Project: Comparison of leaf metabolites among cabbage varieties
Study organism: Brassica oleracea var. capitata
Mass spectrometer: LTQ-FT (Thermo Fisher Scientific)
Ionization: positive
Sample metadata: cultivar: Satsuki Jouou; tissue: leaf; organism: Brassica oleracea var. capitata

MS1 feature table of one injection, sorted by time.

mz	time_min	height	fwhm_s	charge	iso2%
1089.517	51.45	8.2e3	13	-	-
1083.725	51.45	7.8e3	14	-	-
309.999	51.48	2.3e4	11	-	-
1000.288	51.48	1.1e4	11	-	-
999.289	51.48	1.0e4	24	-	-
1123.507	51.48	9.7e3	18	-	-
381.040	51.48	7.2e3	23	-	-
308.000	51.51	4.2e4	7	-	-
614.483	51.51	2.2e4	23	-	-
733.582	51.51	1.9e4	12	-	-
754.545	51.54	2.4e4	37	-	-
266.232	51.54	1.6e4	25	-	-
781.520	51.54	7.5e3	16	-	-
625.276	51.57	2.4e4	99	-	-
851.252	51.57	1.6e4	78	-	-
610.307	51.57	8.5e3	86	-	-
381.035	51.60	5.1e4	9	-	-
497.111	51.60	1.2e4	21	-	-
727.394	51.60	1.0e4	25	-	-
235.173	51.63	1.4e4	39	-	-
796.594	51.63	1.4e4	18	-	-
925.274	51.63	1.1e4	16	-	-
391.284	51.66	4.4e4	7	-	-
643.588	51.66	1.7e4	57	-	-
555.175	51.66	1.7e4	12	-	-
666.603	51.66	1.4e4	41	-	-
1085.693	51.66	1.2e4	48	-	-
377.024	51.66	7.1e3	22	-	-
570.458	51.68	2.0e4	34	-	-
541.281	51.68	1.3e4	15	-	-
1123.824	51.68	7.9e3	27	-	-
1107.705	51.68	7.3e3	12	-	-
382.029	51.71	3.9e4	61	-	-
885.554	51.71	1.6e4	18	-	-
1088.523	51.71	1.1e4	21	-	-
999.289	51.71	1.0e4	40	-	-
726.300	51.71	9.6e3	49	-	-
818.413	51.74	1.6e4	24	-	-
810.455	51.74	8.4e3	30	-	-
308.000	51.77	5.2e4	18	-	-
